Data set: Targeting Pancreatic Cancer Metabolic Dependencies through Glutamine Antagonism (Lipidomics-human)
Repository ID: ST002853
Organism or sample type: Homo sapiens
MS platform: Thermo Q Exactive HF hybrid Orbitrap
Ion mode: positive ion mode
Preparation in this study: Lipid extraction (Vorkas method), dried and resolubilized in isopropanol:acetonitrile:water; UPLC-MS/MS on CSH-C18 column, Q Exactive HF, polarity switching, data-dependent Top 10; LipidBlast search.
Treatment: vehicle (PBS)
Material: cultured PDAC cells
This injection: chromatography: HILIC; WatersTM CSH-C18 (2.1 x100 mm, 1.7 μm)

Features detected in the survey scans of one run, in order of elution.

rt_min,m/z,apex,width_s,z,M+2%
1.14,212.1496,2.7e4,16,-,-
1.23,121.5027,2.5e4,23,-,-
1.26,166.9752,2.0e4,121,-,-
1.28,77.7364,2.2e4,5,-,-
1.28,77.7589,2.2e4,23,-,-
1.28,143.0818,1.9e4,81,-,-
1.30,197.0600,9.3e4,94,1,-
1.30,101.1079,3.4e4,119,-,-
1.30,145.0143,3.0e4,28,-,-
1.30,121.4588,2.6e4,45,-,-
1.30,77.7587,2.0e4,9,-,-
1.37,103.1316,2.2e4,85,-,-
1.41,241.1546,4.3e4,134,-,-
1.41,121.5030,2.4e4,11,-,-
1.44,125.1076,7.5e4,128,-,-
1.44,206.0250,2.7e4,73,-,-
1.44,121.4578,2.4e4,12,-,-
1.51,212.1498,3.2e4,17,-,-
1.51,173.0811,1.9e4,15,-,-
1.51,121.9665,1.8e4,78,-,-
1.55,77.7369,1.8e4,7,-,-
1.58,121.4591,2.6e4,23,-,-
1.60,96.9579,2.9e4,116,-,-
1.62,172.1163,4.6e4,134,-,-
1.62,121.5026,2.5e4,8,-,-
1.64,121.5033,2.5e4,19,-,-
1.64,77.7365,2.1e4,14,-,-
1.64,296.0513,1.9e4,123,-,-
1.67,144.9502,3.0e4,21,-,-
1.67,214.1802,2.0e4,126,-,-
1.71,139.0868,2.1e4,34,-,-
1.74,97.0767,1.4e5,89,-,-
1.74,122.0716,8.7e4,5,-,-
1.74,137.0823,6.6e4,7,-,-
1.74,99.0559,5.8e4,136,-,-
1.74,136.0871,4.7e4,5,-,-
1.74,140.0821,4.6e4,7,-,-
1.74,152.0821,3.5e4,112,-,-
1.74,149.0824,2.8e4,32,-,-
1.74,108.0560,2.2e4,5,-,-
